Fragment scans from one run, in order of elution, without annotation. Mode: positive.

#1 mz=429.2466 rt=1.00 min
- 102.053  11
- 130.050  12
- 143.086  11
- 169.099  12
- 183.111  14
- 197.093  37
- 198.098  12
- 211.103  31
- 215.136  31
- 221.108  11
- 225.087  40
- 239.099  10
- 243.096  23
- 310.174  11
- 316.165  35
- 370.197  17
- 412.215  11
- 429.245  100

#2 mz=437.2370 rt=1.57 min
- 86.093  13
- 87.100  9
- 120.082  10
- 136.076  100
- 157.131  16
- 161.085  9
- 191.089  8
- 195.085  11
- 215.101  8
- 219.129  7
- 237.122  7
- 249.158  52
- 250.160  17
- 260.000  9
- 261.096  7
- 285.107  8
- 300.127  8
- 352.673  7

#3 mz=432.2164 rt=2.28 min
- 110.071  99
- 124.075  16
- 141.102  19
- 162.104  21
- 169.100  35
- 169.130  15
- 187.110  33
- 215.137  100
- 221.103  27
- 235.118  26
- 249.095  21
- 298.140  26
- 299.146  19
- 320.136  17
- 334.188  20
- 338.145  29
- 366.140  27
- 407.209  14

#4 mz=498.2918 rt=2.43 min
- 98.061  3
- 116.071  2
- 141.100  3
- 155.086  3
- 157.136  3
- 185.123  2
- 195.112  7
- 200.103  3
- 213.162  3
- 217.118  100
- 218.123  10
- 265.113  2
- 314.171  84
- 315.174  14
- 401.825  2

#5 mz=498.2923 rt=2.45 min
- 86.097  3
- 120.082  2
- 126.054  4
- 147.078  4
- 157.136  5
- 169.098  3
- 185.129  2
- 195.111  8
- 196.145  2
- 197.131  3
- 199.106  3
- 217.119  100
- 218.122  9
- 296.160  4
- 314.171  88
- 315.174  19
- 316.175  2

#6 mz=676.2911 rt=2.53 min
- 157.095  10
- 159.077  10
- 159.089  10
- 170.059  8
- 177.087  18
- 185.092  33
- 189.088  10
- 216.101  9
- 228.100  13
- 246.095  12
- 264.118  10
- 268.136  11
- 286.146  8
- 316.130  12
- 325.151  12
- 361.172  100
- 362.177  9
- 375.131  16

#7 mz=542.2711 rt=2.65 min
- 102.054  63
- 127.085  59
- 155.082  82
- 173.092  100
- 185.092  25
- 199.108  64
- 200.108  25
- 201.086  44
- 203.103  76
- 227.102  69
- 231.097  35
- 244.166  31
- 284.124  92
- 288.121  24
- 314.169  28
- 341.703  36
- 397.212  26
- 422.217  34

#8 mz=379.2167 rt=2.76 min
- 110.071  7
- 120.080  16
- 127.047  6
- 129.109  5
- 147.111  11
- 153.068  6
- 162.065  6
- 172.086  26
- 173.128  7
- 185.090  5
- 200.081  10
- 201.119  6
- 216.078  19
- 218.089  10
- 229.085  6
- 243.088  100
- 244.091  30
- 377.143  22

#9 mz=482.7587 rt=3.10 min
- 86.096  11
- 120.079  15
- 129.104  8
- 136.074  15
- 158.090  13
- 159.089  11
- 175.084  13
- 175.120  14
- 187.113  9
- 187.144  100
- 188.148  11
- 201.122  10
- 213.085  14
- 215.141  28
- 223.109  16
- 321.159  11
- 425.209  24
- 481.259  45

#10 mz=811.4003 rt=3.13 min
- 86.095  17
- 126.055  30
- 138.053  16
- 144.067  20
- 186.079  44
- 204.087  38
- 211.142  15
- 214.066  13
- 215.137  32
- 226.119  18
- 274.090  100
- 275.101  13
- 292.107  37
- 308.198  17
- 315.165  47
- 383.184  15
- 751.437  38
- 752.444  20

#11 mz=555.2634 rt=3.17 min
- 86.096  6
- 136.073  5
- 171.111  3
- 183.150  3
- 185.092  18
- 196.059  4
- 199.180  23
- 213.088  16
- 215.138  100
- 216.141  12
- 227.174  8
- 247.078  3
- 295.128  8
- 312.157  4
- 330.166  25
- 331.168  3
- 342.202  5
- 488.235  6

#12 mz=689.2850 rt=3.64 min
- 187.142  11
- 213.160  7
- 215.141  7
- 243.138  8
- 343.163  55
- 344.173  93
- 345.174  11
- 440.212  6
- 466.235  18
- 468.246  11
- 469.259  31
- 470.258  6
- 564.201  9
- 565.303  20
- 566.300  11
- 591.316  40
- 592.315  14
- 689.287  100

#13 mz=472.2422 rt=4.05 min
- 124.076  3
- 140.069  3
- 166.083  3
- 168.065  4
- 180.102  100
- 181.104  11
- 183.102  9
- 184.104  2
- 199.179  2
- 303.170  14
- 304.176  3
- 345.181  3
- 347.158  19
- 348.164  4
- 355.263  3

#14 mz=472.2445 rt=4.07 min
- 120.080  3
- 124.073  4
- 162.091  3
- 164.074  5
- 168.066  6
- 180.102  100
- 181.104  13
- 182.093  5
- 183.102  59
- 184.108  4
- 206.079  4
- 213.102  4
- 291.187  4
- 299.136  4
- 303.167  8
- 345.144  3
- 347.162  22
- 351.189  4

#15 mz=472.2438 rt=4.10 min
- 124.074  3
- 168.064  5
- 180.101  100
- 181.104  11
- 183.103  10
- 303.169  10
- 347.160  17
- 348.165  3

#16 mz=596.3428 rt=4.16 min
- 271.142  3
- 285.160  4
- 343.165  43
- 344.172  100
- 345.176  54
- 346.178  9
- 468.247  13
- 469.254  15
- 470.263  29
- 471.266  7
- 593.330  16
- 594.334  14

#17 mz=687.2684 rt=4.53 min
- 136.077  3
- 180.102  98
- 181.103  14
- 299.138  85
- 300.141  13
- 303.169  47
- 304.174  7
- 305.186  6
- 379.090  5
- 380.101  4
- 397.105  100
- 398.113  26
- 399.099  6
- 464.215  12
- 465.228  3
- 562.185  21
- 563.184  5
- 589.307  3

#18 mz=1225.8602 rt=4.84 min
- 245.148  3
- 337.248  4
- 343.261  5
- 353.259  3
- 355.260  65
- 356.262  22
- 370.189  2
- 373.271  100
- 374.273  27
- 375.278  2
- 391.280  12
- 392.291  3
- 410.292  2
- 431.275  6
- 748.827  2
- 817.580  3
- 818.583  2

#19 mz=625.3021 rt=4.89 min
- 393.972  3
- 455.984  3
- 475.993  3
- 477.988  5
- 540.004  13
- 541.014  3
- 558.015  4
- 622.027  100
- 623.030  31

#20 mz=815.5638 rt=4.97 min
- 159.117  6
- 207.138  2
- 319.242  3
- 337.252  15
- 338.254  3
- 343.262  3
- 355.263  100
- 356.266  19
- 373.273  77
- 374.277  13
- 391.284  22
- 392.288  4

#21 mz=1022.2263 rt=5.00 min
- 120.082  4
- 129.100  3
- 186.085  3
- 325.153  3
- 337.250  12
- 338.247  3
- 355.263  80
- 356.265  24
- 357.275  13
- 373.272  100
- 374.278  13
- 391.284  54
- 392.289  12
- 545.278  3
- 548.686  3
- 614.332  4
- 615.280  4
- 616.326  3

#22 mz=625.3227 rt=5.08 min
- 331.952  2
- 393.972  4
- 413.977  3
- 455.984  3
- 475.996  4
- 477.990  6
- 540.005  13
- 541.008  4
- 558.017  5
- 622.028  100
- 623.031  31

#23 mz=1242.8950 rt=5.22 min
- 355.263  48
- 356.267  12
- 373.274  100
- 374.277  26
- 375.279  5
- 391.283  12
- 392.287  3
- 426.321  91
- 427.324  25
- 428.328  3
- 431.277  15
- 799.571  8
- 800.579  4
- 817.582  45
- 818.584  24
- 819.588  7
- 834.608  5
- 839.562  5

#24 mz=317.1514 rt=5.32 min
- 121.088  9
- 124.074  10
- 134.097  5
- 138.093  13
- 149.061  5
- 166.082  7
- 180.101  100
- 181.103  22
- 204.033  30
- 206.049  18
- 214.074  5
- 222.046  18
- 224.057  7
- 228.055  5
- 240.055  37
- 241.059  8
- 242.068  12
- 258.065  28

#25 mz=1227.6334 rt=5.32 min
- 347.127  5
- 365.139  7
- 506.193  3
- 508.210  14
- 509.217  5
- 510.220  3
- 615.314  10
- 616.318  3
- 631.280  100
- 632.283  52
- 633.292  39
- 634.297  14
- 635.286  6
- 637.296  14
- 1223.603  17
- 1224.607  29
- 1225.615  37
- 1227.625  14

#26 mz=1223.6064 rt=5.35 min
- 180.106  5
- 204.084  5
- 303.168  6
- 315.172  4
- 365.138  5
- 452.182  4
- 454.197  4
- 508.216  13
- 524.195  4
- 612.270  3
- 615.314  7
- 617.331  13
- 631.281  100
- 632.286  31
- 633.293  55
- 634.297  10
- 649.295  3
- 1223.595  13

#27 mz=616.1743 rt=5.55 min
- 143.069  3
- 165.125  2
- 299.135  2
- 407.235  2
- 429.241  3
- 449.253  2
- 498.156  4
- 499.152  2
- 524.288  4
- 541.307  3
- 542.309  2
- 555.163  3
- 557.161  38
- 558.171  18
- 559.174  3
- 614.184  8
- 614.382  2
- 616.177  100

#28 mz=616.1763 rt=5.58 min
- 300.147  1
- 496.150  1
- 498.150  3
- 523.302  2
- 543.151  1
- 555.165  2
- 557.162  51
- 558.163  13
- 559.171  2
- 614.181  7
- 616.176  100

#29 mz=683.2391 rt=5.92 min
- 110.072  9
- 123.122  10
- 125.992  9
- 291.104  8
- 299.139  100
- 300.141  21
- 301.153  8
- 354.120  10
- 387.655  9
- 397.109  15
- 398.114  20
- 411.193  9
- 548.763  9
- 583.251  9
- 622.029  99
- 623.042  10
- 664.410  8
- 681.471  10

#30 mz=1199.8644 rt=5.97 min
- 413.266  2
- 415.282  100
- 416.285  25
- 417.289  3
- 433.292  24
- 434.295  6
- 807.573  20
- 808.577  10
- 809.579  3

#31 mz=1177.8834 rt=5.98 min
- 339.268  6
- 357.278  100
- 358.282  26
- 359.285  3
- 375.289  14
- 376.293  4
- 767.580  2
- 785.591  10
- 786.594  5

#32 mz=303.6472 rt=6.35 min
- 98.985  8
- 104.108  22
- 124.999  16
- 136.927  7
- 149.009  10
- 154.941  13
- 162.944  16
- 163.016  10
- 167.017  9
- 184.072  100
- 185.076  10
- 190.963  29
- 198.964  7
- 208.972  13
- 210.970  7
- 216.978  30
- 255.096  7
- 274.985  10

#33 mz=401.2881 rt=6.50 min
- 97.063  1
- 115.963  2
- 119.085  1
- 131.084  1
- 133.105  1
- 133.971  1
- 137.963  1
- 169.100  1
- 175.114  1
- 190.993  3
- 191.020  1
- 197.005  1
- 269.940  1
- 296.296  35
- 297.297  12
- 298.305  1
- 329.965  1
- 401.286  100

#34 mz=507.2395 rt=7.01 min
- 136.933  16
- 154.939  10
- 172.951  16
- 184.071  10
- 190.963  35
- 216.979  10
- 228.981  13
- 315.215  11
- 337.277  10
- 339.293  29
- 371.249  13
- 415.195  27
- 433.206  32
- 451.214  100
- 452.215  15
- 469.216  20
- 505.344  9
- 507.240  16

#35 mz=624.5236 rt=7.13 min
- 393.970  2
- 413.974  2
- 455.986  2
- 475.995  3
- 477.988  5
- 540.006  14
- 558.016  4
- 622.028  100

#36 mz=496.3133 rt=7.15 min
- 98.984  66
- 133.123  4
- 143.083  4
- 149.097  5
- 152.089  4
- 155.010  100
- 156.017  4
- 173.021  8
- 181.119  5
- 184.074  14
- 188.922  4
- 198.987  4
- 229.047  16
- 230.055  4
- 260.188  4
- 289.264  3
- 308.905  4
- 327.290  7

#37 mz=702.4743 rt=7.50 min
- 135.078  7
- 170.013  8
- 179.106  32
- 184.073  100
- 299.239  7
- 337.254  8
- 378.255  7
- 384.162  7
- 413.274  8
- 414.289  13
- 422.284  7
- 426.728  8
- 463.492  7
- 592.381  13
- 593.381  9
- 622.018  8
- 649.444  10
- 650.438  9

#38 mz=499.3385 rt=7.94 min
- 106.066  5
- 133.073  4
- 137.082  4
- 155.011  9
- 163.111  4
- 167.090  5
- 173.021  5
- 177.088  9
- 188.966  4
- 197.068  5
- 203.140  5
- 229.086  4
- 239.182  4
- 294.951  4
- 481.322  4
- 483.331  4
- 497.341  5
- 499.342  100

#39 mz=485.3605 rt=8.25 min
- 144.009  4
- 178.966  4
- 195.104  4
- 196.113  4
- 219.140  4
- 245.785  6
- 246.061  6
- 271.973  4
- 299.698  4
- 333.943  4
- 350.201  4
- 352.859  5
- 390.914  4
- 413.106  5
- 427.267  4
- 436.735  4
- 441.795  5
- 485.357  100

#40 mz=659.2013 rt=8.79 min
- 285.123  6
- 299.138  33
- 300.160  6
- 325.058  8
- 355.072  7
- 464.115  6
- 522.124  6
- 523.118  6
- 536.129  7
- 540.161  7
- 554.193  6
- 568.170  20
- 569.163  7
- 623.205  6
- 641.192  100
- 642.194  32
- 643.192  32
- 657.520  6

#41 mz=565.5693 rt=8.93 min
- 137.925  5
- 162.049  4
- 165.167  6
- 195.069  5
- 281.294  12
- 282.280  86
- 282.814  4
- 283.286  13
- 284.901  4
- 299.306  17
- 300.311  8
- 309.329  15
- 310.312  100
- 310.375  5
- 311.316  23
- 327.339  25
- 328.338  12
- 512.177  4

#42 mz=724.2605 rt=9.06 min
- 166.074  2
- 241.197  2
- 351.070  2
- 364.757  3
- 415.069  2
- 415.109  2
- 433.118  2
- 627.175  3
- 667.202  8
- 669.198  3
- 670.200  4
- 683.235  100
- 683.325  2
- 684.235  41
- 685.231  51
- 686.233  13

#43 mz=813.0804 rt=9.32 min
- 117.090  97
- 233.167  43
- 255.154  41
- 274.195  38
- 284.812  54
- 308.214  36
- 313.205  41
- 331.204  35
- 346.805  39
- 389.258  49
- 447.296  100
- 503.320  36
- 505.337  56
- 554.513  48
- 563.377  92
- 621.421  75
- 679.454  55
- 737.495  80

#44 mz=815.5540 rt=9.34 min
- 157.124  4
- 175.132  9
- 215.161  6
- 284.811  4
- 348.189  4
- 389.251  10
- 445.272  6
- 447.291  5
- 552.536  5
- 553.739  4
- 563.380  12
- 621.427  7
- 622.423  4
- 661.459  4
- 680.450  7
- 737.501  7
- 796.575  6
- 815.560  100

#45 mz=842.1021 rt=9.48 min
- 186.887  34
- 190.900  53
- 233.173  86
- 284.815  59
- 291.215  32
- 331.214  36
- 447.290  63
- 448.299  33
- 505.337  72
- 506.338  60
- 563.380  100
- 621.411  80
- 622.418  35
- 677.460  33
- 737.490  58
- 738.502  42
- 795.542  65
- 796.543  77

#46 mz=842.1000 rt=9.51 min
- 117.097  24
- 157.122  53
- 175.137  63
- 215.139  25
- 244.166  31
- 389.250  51
- 445.279  36
- 447.295  68
- 505.334  94
- 563.363  38
- 621.416  43
- 622.412  39
- 677.579  25
- 680.449  35
- 737.488  46
- 738.502  30
- 795.543  100
- 796.588  30

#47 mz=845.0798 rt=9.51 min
- 117.089  5
- 157.119  5
- 177.116  5
- 233.177  9
- 291.236  5
- 327.044  5
- 331.203  5
- 389.252  13
- 447.287  8
- 505.339  10
- 563.366  9
- 621.419  10
- 679.467  9
- 680.482  7
- 738.512  8
- 795.546  10
- 843.572  5
- 845.085  100

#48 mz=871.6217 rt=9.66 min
- 117.090  33
- 175.130  40
- 186.127  24
- 313.202  25
- 331.217  30
- 389.254  34
- 447.294  100
- 448.294  46
- 505.330  38
- 505.365  28
- 506.346  33
- 563.372  55
- 621.415  79
- 680.468  38
- 737.494  76
- 738.503  33
- 795.534  34
- 796.552  26

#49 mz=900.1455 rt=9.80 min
- 157.123  82
- 159.139  37
- 255.152  36
- 331.205  38
- 389.247  38
- 447.291  43
- 448.294  51
- 505.336  45
- 506.355  40
- 563.383  72
- 564.392  42
- 621.417  72
- 679.458  63
- 737.498  100
- 738.501  53
- 795.531  45
- 796.561  39
- 853.605  56

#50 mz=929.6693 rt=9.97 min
- 157.122  37
- 175.130  43
- 215.163  36
- 233.171  38
- 389.252  84
- 447.296  42
- 563.380  100
- 564.387  32
- 621.409  44
- 622.422  45
- 679.464  60
- 737.507  92
- 739.498  36
- 795.546  50
- 796.541  45
- 854.584  35
- 911.636  47
- 929.660  33

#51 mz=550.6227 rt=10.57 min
- 163.003  3
- 170.035  3
- 171.011  3
- 188.060  3
- 197.991  3
- 252.124  4
- 264.066  3
- 291.823  3
- 298.350  10
- 298.876  3
- 313.133  3
- 365.001  4
- 384.122  3
- 385.169  3
- 550.627  100

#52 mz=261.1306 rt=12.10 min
- 133.088  3
- 150.097  3
- 163.082  5
- 163.101  7
- 164.109  4
- 172.859  3
- 175.109  3
- 177.081  7
- 178.147  5
- 188.110  4
- 189.086  3
- 200.083  3
- 216.115  3
- 217.100  4
- 217.122  3
- 218.144  3
- 232.208  3
- 261.130  100

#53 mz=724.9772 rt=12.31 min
- 561.001  2
- 562.012  3
- 582.019  11
- 602.024  6
- 637.957  3
- 663.941  4
- 681.949  14
- 682.957  4
- 683.952  25
- 684.955  6
- 685.949  7
- 701.961  100
- 702.963  20
- 703.957  42
- 704.952  4
- 711.956  11
- 713.957  6
- 724.973  3

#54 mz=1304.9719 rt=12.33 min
- 683.951  15
- 685.949  6
- 701.961  100
- 702.960  12
- 703.958  34
- 704.962  4
- 711.958  8
- 713.957  6
- 1304.968  15

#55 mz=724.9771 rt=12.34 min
- 561.996  2
- 582.017  6
- 602.023  7
- 639.948  2
- 663.946  6
- 681.955  12
- 683.949  22
- 685.949  7
- 686.955  2
- 701.961  100
- 702.964  16
- 703.960  40
- 704.971  5
- 711.960  14
- 712.961  3
- 713.956  5
- 724.978  8

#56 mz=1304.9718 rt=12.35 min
- 582.012  2
- 681.957  5
- 683.953  18
- 684.959  4
- 685.951  8
- 701.962  100
- 702.967  17
- 703.960  47
- 704.958  4
- 711.957  10
- 713.966  5
- 1304.978  19

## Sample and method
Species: Mus musculus
Acquired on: impact
Health: healthy
Extract: methanol-water (1:1)
Material: caecum tissue
Method: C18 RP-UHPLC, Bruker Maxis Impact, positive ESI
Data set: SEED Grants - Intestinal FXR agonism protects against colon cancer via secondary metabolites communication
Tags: SEED Grants, Mouse, GNPS, Metabolomics
Repository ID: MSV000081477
